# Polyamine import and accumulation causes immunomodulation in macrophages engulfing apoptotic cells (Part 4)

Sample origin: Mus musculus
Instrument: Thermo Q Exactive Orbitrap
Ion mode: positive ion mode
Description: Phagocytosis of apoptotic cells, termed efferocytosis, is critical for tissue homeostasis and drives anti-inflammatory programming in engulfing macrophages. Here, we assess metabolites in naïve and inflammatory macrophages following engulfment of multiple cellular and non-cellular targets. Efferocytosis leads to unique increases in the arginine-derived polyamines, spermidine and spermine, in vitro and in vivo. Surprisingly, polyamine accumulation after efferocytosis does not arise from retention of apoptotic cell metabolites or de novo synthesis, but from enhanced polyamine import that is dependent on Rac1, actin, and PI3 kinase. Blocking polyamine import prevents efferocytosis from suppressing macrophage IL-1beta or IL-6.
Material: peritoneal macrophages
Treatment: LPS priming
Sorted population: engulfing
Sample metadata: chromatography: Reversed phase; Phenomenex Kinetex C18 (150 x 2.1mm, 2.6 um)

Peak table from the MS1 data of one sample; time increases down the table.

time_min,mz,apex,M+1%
2.85,113.067,5.1e4,-
2.86,124.051,5.3e5,-
2.86,139.074,2.2e5,-
2.86,496.338,6.5e4,-
2.86,672.523,3.3e4,-
2.87,71.061,1.6e6,-
2.87,170.096,1.0e6,-
2.87,117.066,6.1e5,-
2.87,274.273,2.6e5,-
2.87,140.077,7.3e4,-
2.87,226.180,5.1e4,-
2.87,628.498,4.7e4,33
2.87,113.067,3.6e4,-
2.87,308.294,2.8e4,-
2.88,354.335,2.3e4,-
2.89,110.072,3.9e5,-
2.89,584.472,4.6e4,38
2.89,132.055,4.4e4,-
2.89,89.060,2.2e4,-
2.90,72.045,7.7e5,-
2.90,68.050,6.4e5,-
2.90,124.083,8.1e4,-
2.90,124.082,7.4e4,-
2.90,540.446,5.0e4,34
2.91,74.061,4.8e5,-
2.91,496.419,4.5e4,30
2.91,240.180,2.1e4,-
2.93,112.051,5.3e5,-
2.93,270.278,1.1e5,12
2.93,228.195,8.8e4,-
2.93,452.393,4.6e4,-
2.93,408.367,3.7e4,-
2.93,369.351,3.7e4,-
2.93,187.126,2.6e4,-
2.93,164.094,2.3e4,-
2.93,158.056,2.2e4,-
2.95,117.066,1.1e6,-
2.95,170.096,1.1e6,-
2.95,72.045,9.2e5,-
2.95,68.050,8.5e5,-
2.95,84.058,6.0e5,4
2.95,126.103,2.3e5,7
2.95,153.113,1.0e5,-
2.95,124.083,1.0e5,-
2.95,140.076,7.9e4,-
2.95,113.067,7.6e4,-
2.95,113.075,6.8e4,-
2.95,153.077,5.3e4,-
2.95,86.037,5.2e4,-
2.95,455.333,4.5e4,-
2.95,155.129,4.3e4,-
2.95,98.097,4.3e4,-
2.95,178.108,4.2e4,-
2.95,450.378,4.0e4,-
2.95,230.247,4.0e4,-
2.95,106.050,3.4e4,-
2.95,114.103,3.1e4,-
2.95,119.045,3.0e4,-
2.95,154.133,2.5e4,-
2.95,169.108,2.3e4,-
2.95,118.061,2.1e4,-
2.95,204.124,2.1e4,-
2.95,110.080,2.1e4,-
2.96,102.067,6.0e4,-
2.96,244.190,3.8e4,-
2.96,310.309,3.5e4,-
2.96,280.263,2.2e4,-
2.97,71.061,1.2e6,-
2.98,505.408,7.2e4,-
2.99,522.435,5.7e5,32
2.99,550.466,4.4e4,40
2.99,527.390,2.7e4,-
3.01,71.061,1.6e6,-
3.01,117.066,9.7e5,-
3.01,100.076,1.0e5,-
3.01,140.076,7.3e4,-
3.01,113.067,6.7e4,-
3.01,126.079,3.9e4,-
3.01,100.027,2.7e4,-
3.01,127.074,2.7e4,-
3.01,102.068,2.5e4,-
3.01,116.046,2.5e4,-
3.01,83.039,2.2e4,-
3.02,124.051,8.4e5,-
3.02,147.066,5.2e4,-
3.02,132.056,4.6e4,-
3.02,198.106,3.4e4,-
3.02,146.071,3.1e4,-
3.02,110.084,2.9e4,-
3.03,384.346,2.6e4,-
3.03,296.294,3.6e4,-
3.04,113.067,6.4e4,-
3.04,75.064,2.5e4,-
3.04,97.053,2.5e4,-
3.05,95.061,1.0e6,-
3.05,126.079,3.8e4,-
3.05,82.053,2.0e5,-
3.05,140.076,6.9e4,-
3.05,186.087,2.7e4,-
3.05,192.124,2.4e4,-
3.07,357.146,4.1e4,-
3.07,130.096,2.3e4,-
3.08,68.050,5.0e5,-
3.08,628.193,2.7e5,58
3.08,88.068,1.1e5,-
3.08,137.071,7.5e4,-
3.08,106.001,4.8e4,-
3.08,84.068,4.7e4,-
3.08,82.066,4.6e4,-
3.08,132.056,4.5e4,-
3.08,656.224,4.3e4,56
3.08,119.061,4.2e4,-
3.08,223.063,2.6e4,-
3.08,103.087,2.5e4,-
3.08,94.066,2.5e4,-
3.08,633.148,1.4e5,60
3.09,106.046,9.7e4,-
3.09,203.933,2.8e4,-
3.09,194.117,2.5e4,-
3.10,182.985,1.0e5,-
3.11,82.053,1.4e5,-
3.13,110.072,4.9e5,-
3.13,130.097,2.4e4,-
3.13,97.060,2.2e4,-
3.14,781.185,3.3e4,-
3.14,95.061,1.1e6,-
3.14,68.050,7.8e5,-
3.14,69.046,2.5e5,-
3.14,158.964,9.3e4,-
3.14,113.067,9.2e4,-
3.14,117.030,9.0e4,-
3.14,140.076,8.8e4,-
3.14,138.906,7.7e4,-
3.14,86.037,6.5e4,-
3.14,226.951,6.4e4,-
3.14,218.919,3.4e4,-
3.14,127.074,2.7e4,-
3.14,89.035,2.6e4,-
3.14,783.183,2.4e4,-
3.14,306.818,2.2e4,-
3.15,72.045,8.4e5,-
3.15,92.035,1.0e5,-
3.15,776.231,5.8e4,77
3.16,182.985,1.3e5,-
3.16,140.077,7.4e4,-
3.16,132.055,3.4e4,-
3.16,603.915,2.6e4,-
3.16,274.880,2.3e4,-
3.17,144.982,1.4e6,3
3.17,74.097,7.2e5,-
3.17,121.975,1.5e5,-
3.17,206.893,4.2e4,-
3.17,103.956,3.8e4,-
3.17,782.185,2.9e4,-
3.17,216.922,8.9e4,-
3.17,284.909,2.3e4,-
3.18,158.964,9.6e4,-
3.19,130.097,2.2e4,-
3.19,126.093,2.2e4,-
3.20,72.045,6.8e5,-
3.20,537.877,2.4e4,-
3.20,126.055,2.3e4,-
3.21,100.060,1.8e5,-
3.21,132.055,3.4e4,-
3.22,208.890,3.6e4,-
3.22,130.097,2.5e4,-
3.22,144.113,2.5e4,-
3.22,371.162,7.7e4,-
3.22,196.865,6.8e4,-
3.22,198.862,6.0e4,-
3.22,256.820,3.6e4,-
3.23,124.082,9.1e4,-
3.23,112.051,7.9e5,-
3.23,113.067,7.1e4,-
3.23,86.037,6.3e4,-
3.23,106.050,3.5e4,-
3.24,113.068,5.8e4,-
3.24,75.064,2.5e4,-
3.24,132.055,3.2e4,-
3.26,122.071,1.3e6,-
3.26,197.067,2.4e4,-
3.26,129.030,2.1e4,-
3.27,136.087,3.6e5,-
3.27,140.076,7.4e4,-
3.27,140.089,3.4e4,-
3.27,113.076,3.1e4,-
3.27,117.022,2.4e4,-
3.27,137.058,2.4e4,-
3.27,187.126,2.3e4,-
3.27,73.077,2.2e4,-
3.27,119.045,2.1e4,-
3.27,140.077,7.2e4,-
3.27,284.294,5.2e4,-
3.28,95.061,1.1e6,-
3.28,110.072,6.3e5,-
3.28,86.037,6.1e4,-
3.28,159.066,4.8e4,-
3.28,132.055,4.4e4,-
3.28,242.283,4.1e4,-
3.28,179.084,2.5e4,-
3.28,294.938,2.1e4,-
3.30,76.040,1.6e6,-
3.30,310.309,1.5e5,22
3.30,106.046,1.1e5,-
3.30,132.003,4.7e4,-
3.30,179.933,2.5e4,-
3.30,182.985,2.3e5,-
3.31,89.035,2.3e4,-
3.31,130.097,2.9e4,-
3.31,106.040,2.6e4,-
3.33,199.990,5.7e4,-
3.33,123.972,5.5e4,-
3.33,65.020,4.7e4,-
3.33,412.188,4.3e4,-
3.33,185.114,3.5e4,-
3.33,187.098,3.3e4,-
3.33,153.085,3.3e4,-
3.33,107.967,3.1e4,-
3.33,203.092,2.7e4,-
3.33,178.116,2.5e4,-
3.33,118.065,2.4e4,-
3.33,131.534,2.2e4,-
3.33,101.067,6.9e5,-
3.34,254.823,2.5e4,-
3.34,139.123,3.2e4,-
3.34,314.778,2.2e4,-
3.34,166.108,2.2e4,-
3.35,72.045,9.8e5,-
3.35,73.066,3.0e4,-
3.35,114.079,2.7e4,-
3.35,124.083,1.5e5,-
3.35,140.903,5.4e4,-
3.35,148.935,4.0e4,-
3.36,594.493,3.9e5,34
3.36,599.448,8.7e4,36
3.36,95.061,1.5e6,-
3.36,622.523,3.8e4,-
3.36,162.066,2.7e4,-
3.36,178.097,2.4e4,-
3.36,850.247,2.3e4,-
3.36,86.084,2.1e4,-
3.37,113.067,9.3e4,-
3.37,86.037,5.6e4,-
3.37,336.325,3.4e4,-
3.38,113.074,7.1e4,-
3.38,132.056,3.8e4,-
3.38,126.094,3.6e4,-
3.38,131.118,2.7e4,-
3.39,179.084,2.4e4,-
3.40,125.090,8.8e5,-
3.40,100.076,9.7e4,-
3.40,140.076,6.9e4,-
3.40,128.107,4.5e4,-
3.40,83.038,4.1e4,-
3.40,83.082,4.0e4,-
3.40,83.072,3.3e4,-
3.40,70.030,3.3e4,-
3.41,117.066,1.1e6,-
3.41,112.051,1.1e6,-
3.41,101.067,7.6e5,-
3.41,96.056,6.3e5,-
3.41,69.046,2.6e5,-
3.41,82.053,2.5e5,-
3.41,113.068,4.6e4,-
3.41,385.177,2.4e4,-
3.41,75.056,5.4e5,-
3.41,92.035,1.4e5,-
3.41,131.045,8.5e4,-
3.41,160.079,3.0e4,-
3.41,157.080,2.9e4,-
3.42,87.045,3.4e4,-
3.43,105.043,1.4e6,-
3.43,96.069,2.6e5,-
3.43,140.077,7.9e4,-
3.43,113.067,7.2e4,-
3.43,174.112,5.9e4,-
3.43,119.045,3.5e4,-
3.43,127.074,3.3e4,-
3.43,192.100,3.0e4,-
3.43,80.038,2.7e4,-
3.43,174.077,2.9e4,-
3.43,111.021,2.3e4,-
3.44,127.106,2.2e4,-
3.46,95.061,1.4e6,-
3.46,124.051,1.2e6,-
3.46,68.050,1.0e6,-
3.46,110.072,6.8e5,-
3.46,82.053,3.2e5,-
3.46,160.074,1.5e5,-
3.46,151.074,7.7e4,-
3.46,130.050,5.4e4,-
3.46,98.080,4.8e4,-
3.46,159.066,4.7e4,-
3.46,73.049,3.7e4,-
3.46,121.059,2.7e4,-
3.46,141.053,2.6e4,-
3.46,162.077,2.4e4,-
3.46,189.077,2.2e4,-
3.46,74.061,9.8e5,-
3.46,80.050,4.0e5,-
3.46,108.056,2.4e5,-
3.46,113.067,9.5e4,-
3.46,109.040,7.8e4,-
3.46,121.076,5.2e4,-
3.46,132.056,5.0e4,-
3.46,130.061,4.3e4,-
3.46,75.032,4.0e4,-
3.46,109.064,3.5e4,-
3.46,94.066,3.2e4,-
3.46,136.075,2.8e4,-
3.46,176.082,2.8e4,-
3.46,162.066,2.7e4,-
3.46,160.087,2.5e4,-
3.46,112.040,2.5e4,-
3.46,85.053,2.4e4,-
3.46,118.065,2.3e4,-
3.46,148.050,2.2e4,-
3.47,165.983,3.8e4,-
3.49,86.037,7.5e4,-
3.49,124.095,3.2e4,-
3.49,170.093,2.3e4,-
3.49,95.061,1.3e6,-
3.49,83.064,5.1e5,-
3.49,83.058,5.0e5,-
3.49,82.053,2.8e5,-
3.49,136.021,2.0e5,9
3.49,83.056,1.4e5,-
3.49,680.479,5.2e4,50
3.49,160.079,4.8e4,-
3.49,124.093,3.7e4,-
3.49,113.076,3.5e4,-
3.49,140.071,3.5e4,-
3.49,136.062,3.1e4,-
3.49,124.063,3.0e4,-
3.49,718.894,2.6e4,-
3.49,179.084,2.2e4,-
3.49,594.492,2.1e4,-
3.49,110.080,2.1e4,-
3.50,171.099,1.4e5,-
3.50,128.045,4.0e4,-
3.50,685.434,3.8e4,60
3.50,708.509,3.7e4,-
3.50,663.451,2.5e4,-
3.50,250.177,2.4e4,-
3.50,112.095,2.3e4,-
3.50,124.040,2.1e4,-
3.53,133.076,2.4e4,-
3.53,115.087,1.8e5,-
3.53,96.064,8.9e4,-
3.53,113.075,8.5e4,-
3.53,77.043,7.9e4,-
3.53,113.067,7.8e4,-
3.53,89.035,3.3e4,-
3.53,119.053,2.7e4,-
3.54,124.051,1.3e6,7
3.54,68.050,9.7e5,-
3.54,137.082,7.5e5,-
3.54,84.058,5.7e5,7
3.54,82.053,3.3e5,13
3.54,114.066,2.5e5,-
3.54,124.083,2.1e5,-
3.54,413.265,1.3e5,32
3.54,123.075,1.2e5,-
3.54,391.283,1.2e5,23
3.54,125.084,1.1e5,-
3.54,150.090,1.1e5,-
3.54,140.077,1.1e5,-
3.54,116.082,1.0e5,-
3.54,140.087,8.6e4,-
3.54,139.050,8.1e4,-
3.54,125.095,8.0e4,-
3.54,86.037,7.7e4,-
3.54,140.076,7.5e4,-
3.54,157.061,6.9e4,-
3.54,180.100,6.8e4,-
3.54,170.056,6.7e4,-
3.54,165.089,6.0e4,-
3.54,126.030,5.4e4,-
3.54,206.103,4.9e4,-
3.54,155.129,4.9e4,-
3.54,98.097,4.5e4,-
3.54,112.076,4.5e4,-
3.54,106.050,4.2e4,-
3.54,436.340,4.0e4,-
3.54,178.116,3.3e4,-
3.54,197.066,3.1e4,-
3.54,169.072,3.0e4,-
3.54,718.863,2.8e4,-
3.54,123.043,2.8e4,-
3.54,130.097,2.7e4,-
3.54,209.103,2.1e4,-
3.54,207.124,4.0e4,-
3.54,166.080,2.9e4,-
3.54,65.020,2.7e4,-
3.54,192.124,2.4e4,-
3.55,100.087,3.2e4,-
3.55,126.093,2.7e4,-
3.55,103.087,2.7e4,-
3.56,97.053,3.2e4,-
3.57,132.055,5.3e4,-
